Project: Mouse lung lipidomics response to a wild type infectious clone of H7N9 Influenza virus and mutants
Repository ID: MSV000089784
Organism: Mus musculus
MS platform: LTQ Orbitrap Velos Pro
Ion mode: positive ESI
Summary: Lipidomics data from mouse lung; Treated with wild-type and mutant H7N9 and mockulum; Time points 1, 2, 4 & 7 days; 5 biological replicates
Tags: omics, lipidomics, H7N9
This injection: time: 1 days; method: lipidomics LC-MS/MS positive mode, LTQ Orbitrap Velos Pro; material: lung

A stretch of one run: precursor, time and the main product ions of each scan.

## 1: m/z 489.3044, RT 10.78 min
m/z          Abundance
434.1572     16
433.2676     999
432.2923     271
431.2910     30
377.1467     112
376.2002     63
375.2542     11

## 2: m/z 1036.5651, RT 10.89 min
m/z          Abundance
1019.7024    457
1018.6340    831
995.4742     347
993.6487     609
992.3484     307
981.6284     520
964.3292     433
952.7272     462
951.6394     780
949.5170     798
938.8898     524
931.4902     424
922.5480     540
915.5834     999
802.9929     333
796.4269     522
538.1986     356
532.4135     733
473.3537     488
387.0940     376
386.2702     503
378.3570     688

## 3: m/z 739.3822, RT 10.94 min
m/z          Abundance
722.5803     238
721.4745     999
714.5082     143
704.4685     268
694.2782     366
677.5933     193
676.4929     218
666.9037     140
641.7217     473
635.3759     185
593.3898     106
587.2445     129
555.6475     108
554.5582     318
545.3902     357
531.2339     113
502.3018     168
482.9387     104
421.3843     133
365.2419     184
298.1084     138
225.0389     129

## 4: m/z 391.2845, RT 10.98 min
m/z          Abundance
373.9764     17
373.1451     31
355.4070     22
335.1683     113
333.3324     16
328.3010     14
279.1790     973
261.0795     279
247.1732     12
237.2329     14
167.0697     238
148.9959     999
113.0890     376

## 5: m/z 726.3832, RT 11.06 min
m/z          Abundance
709.2800     154
708.4990     999
688.5500     149
684.1801     130
682.3108     277
681.4434     371
668.6681     467
667.4812     200
663.5239     152
645.4636     601
639.4241     523
637.5388     157
628.5834     428
605.2905     176
585.6890     227
565.6052     167
554.1641     156
541.4318     192
497.4431     134
364.3449     440
278.2311     144
184.0565     216

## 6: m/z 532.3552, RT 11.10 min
m/z          Abundance
532.3555     42
487.2972     273
431.2346     782
375.1724     999
319.1099     34

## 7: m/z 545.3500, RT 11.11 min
m/z          Abundance
528.6233     183
527.4976     999
517.6572     74
489.1484     43
486.3534     124
484.8629     61
475.4361     168
436.4521     88
415.2260     169
407.1866     146
373.2773     98
329.9793     58
283.1867     79
278.1707     207
269.1743     280
113.0420     51

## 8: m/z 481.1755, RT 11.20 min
m/z          Abundance
481.1756     310
425.1127     999
369.1829     131
369.0504     117
331.1304     14
313.1201     138
283.1093     46
245.0935     25
231.0774     10
227.0471     16
213.0532     10
195.0416     480
181.0261     56
175.0150     15
165.0311     78
112.9999     14

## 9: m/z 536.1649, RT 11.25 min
m/z          Abundance
503.1079     69
491.3081     28
490.3063     37
435.2451     24
434.2447     69
433.2409     26
415.0369     613
378.1816     42
377.1789     34
359.0288     142
344.9762     150
341.0179     116
326.9661     54
299.0620     999
297.0828     18
281.0513     867
239.0948     47
223.0633     93
221.0842     121
167.0555     111
149.0449     498
147.0655     50

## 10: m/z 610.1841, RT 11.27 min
m/z          Abundance
481.1750     55
425.3242     32
425.1151     11
418.9951     72
415.0367     89
400.9845     146
355.0698     999
344.9769     52
326.9648     13
299.0617     218
285.0097     333
281.0511     167
266.9991     49
239.0949     131
225.0423     23
221.0843     318
184.0732     25
167.0553     28
149.0449     184
147.0656     20
100.1122     12

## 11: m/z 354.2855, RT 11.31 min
m/z          Abundance
337.3144     315
336.2357     77
309.1782     67
299.2086     11
294.1761     12
291.2327     12
267.0445     33
255.1201     18
199.1814     18
175.0456     633
103.0368     999

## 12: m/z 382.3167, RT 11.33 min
m/z          Abundance
365.2172     198
364.2224     337
347.3046     71
346.3484     26
337.2969     492
336.3730     37
326.3378     40
325.0563     47
324.2786     25
322.1557     40
321.2353     26
319.2330     46
305.1252     28
298.1004     39
294.2403     24
284.2640     27
247.8951     27
213.2260     27
194.1092     32
175.0905     563
141.0451     31
103.0838     999

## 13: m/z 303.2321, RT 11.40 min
m/z          Abundance
286.2557     46
285.1923     999
267.1422     364
257.2208     142
247.2027     39
243.1968     62
241.2766     22
233.1775     46
221.1201     34
219.0958     50
215.1137     28
205.1624     26
203.1763     25
201.0562     122
197.0881     29
189.1170     22
187.1350     34
183.0462     40
175.0616     35
169.1212     19
167.0041     33
161.0449     34

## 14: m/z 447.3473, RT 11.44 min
m/z          Abundance
432.2018     68
431.0836     627
430.2852     121
429.4427     217
419.3709     38
403.3491     44
402.0730     78
391.1650     298
389.0860     60
387.0656     44
384.2342     121
356.0582     36
312.3125     41
311.2435     392
307.2130     338
289.0829     999
217.0396     41
211.0203     56
154.9704     77
148.9966     105
141.0424     590
99.1097      120

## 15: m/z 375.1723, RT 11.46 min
m/z          Abundance
375.1728     530
319.1101     999
263.0471     497

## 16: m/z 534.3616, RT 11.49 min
m/z          Abundance
534.3616     263
510.7752     14
492.8823     29
489.3043     690
488.3000     105
474.8707     55
433.2411     999
432.2386     419
431.2359     32
395.3224     15
377.1785     543
376.1755     460
375.1767     68
279.1178     17
225.0447     22
195.0038     22
189.8413     17

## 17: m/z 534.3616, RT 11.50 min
m/z          Abundance
490.0288     43
489.2777     999
488.3212     306
487.4155     21
433.2219     190
432.2146     102
431.2407     20

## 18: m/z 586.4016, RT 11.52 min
m/z          Abundance
569.4823     999
568.4385     271
545.0503     118
541.4841     334
528.5499     61
527.2507     90
526.3965     120
523.3557     270
513.7719     55
505.3757     219
499.4417     46
489.4427     46
488.2204     68
487.4249     771
481.5591     46
463.4270     76
441.3607     67
435.4522     52
431.3106     124
397.4570     65
378.2875     47
361.3157     139

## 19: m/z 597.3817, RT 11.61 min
m/z          Abundance
589.2151     290
580.1907     465
579.2130     745
571.0447     126
552.4270     999
551.7009     320
539.4375     177
538.4994     212
537.0528     232
535.4634     172
524.0128     186
521.7940     219
515.9247     221
510.8008     159
509.3943     157
499.4186     175
456.4370     437
445.9436     171
412.4453     119
410.8728     126
351.1798     188
239.1696     118

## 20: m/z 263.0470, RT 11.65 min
m/z          Abundance
246.0345     100
245.1337     999
244.1879     40
221.9090     87
221.0502     92
219.9671     35
219.0915     43
217.2144     50
207.1657     36
205.1636     123
203.1918     73
189.1421     40
181.0555     32
179.0822     39
175.0742     116
165.0687     66
161.1498     44
152.9791     50
151.1718     44
149.0576     68
136.9108     53
123.0468     99

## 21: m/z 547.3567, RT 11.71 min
m/z          Abundance
538.4719     54
531.1252     27
530.2504     134
529.1489     266
503.5160     65
502.2494     999
500.2006     26
491.0544     61
489.3108     54
488.3881     62
487.2696     72
484.4109     102
455.1648     36
449.0274     27
445.3262     24
442.2313     53
405.2439     55
362.2356     180
353.1933     21
338.2526     22
288.2040     36
270.1137     28

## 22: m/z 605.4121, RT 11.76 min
m/z          Abundance
588.3674     13
587.2953     39
560.3240     30
548.3204     18
547.3782     999
546.3692     164
545.6660     13
542.5416     14
531.3577     11
265.2647     49

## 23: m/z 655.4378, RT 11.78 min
m/z          Abundance
638.4807     100
637.4812     195
610.2391     49
607.1665     66
600.3307     63
599.4058     999
597.4656     420
596.7328     84
595.2768     80
594.4039     31
592.5496     53
557.4279     36
545.4069     879
483.4600     30
470.4266     52
371.3488     112
341.3816     80
259.1767     33
243.7319     36
195.1493     40
181.2033     42
155.0926     30

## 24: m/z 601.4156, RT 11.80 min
m/z          Abundance
584.4709     546
583.4526     999
565.6275     193
559.6008     239
556.3376     441
545.3859     203
543.1858     227
541.3604     303
538.4846     314
525.3201     285
510.2292     237
509.2490     879
504.6674     143
503.5229     159
481.0276     214
451.3801     200
450.1943     461
449.1524     170
441.2982     171
397.3335     149
319.3426     310
201.2207     150

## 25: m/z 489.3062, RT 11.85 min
m/z          Abundance
468.9782     33
433.2420     295
432.2394     59
430.3075     30
420.8710     30
377.1785     999
376.1751     690
375.1715     71
326.7785     32
321.1141     66
320.1146     97
266.2335     36
245.0620     29
112.0488     30

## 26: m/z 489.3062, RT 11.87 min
m/z          Abundance
472.3840     18
471.2864     41
444.3950     12
433.8674     36
433.2046     999
432.1968     336
431.3017     40
426.3284     12
401.1635     12
377.1595     110
376.1412     64

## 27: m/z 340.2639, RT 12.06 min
m/z          Abundance
324.9871     999
312.9161     248
294.9057     390
279.8818     189
273.8884     153
233.8329     157
222.2701     187
217.0585     206
155.1428     404
139.1278     174
95.0858      233

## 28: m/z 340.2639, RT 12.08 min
m/z          Abundance
324.9724     35
323.2840     93
322.2690     138
308.3312     10
304.2576     41
299.1364     16
296.0103     35
295.1495     177
294.0785     11
284.3239     18
283.1441     19
282.1393     11
280.1471     45
278.0137     17
277.2708     29
267.2475     36
266.2712     19
214.0309     11
197.1707     15
163.1266     11
156.1740     11
74.0948      999

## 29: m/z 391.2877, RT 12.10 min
m/z          Abundance
374.2277     23
373.2534     52
346.1951     19
335.1347     26
280.2221     16
279.0834     957
261.0033     251
247.0046     16
166.9517     186
149.0014     999
113.0496     347

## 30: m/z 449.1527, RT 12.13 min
m/z          Abundance
449.1496     205
409.8326     11
393.0867     224
337.0240     277
313.2743     52
260.9926     999
211.0369     35
193.0259     56
181.0268     13
163.0155     77
161.1324     30
155.0105     266
151.0154     19
147.1170     304
143.8423     11
137.0000     245
133.1018     22
127.9677     11
98.9844      71
95.0859      18
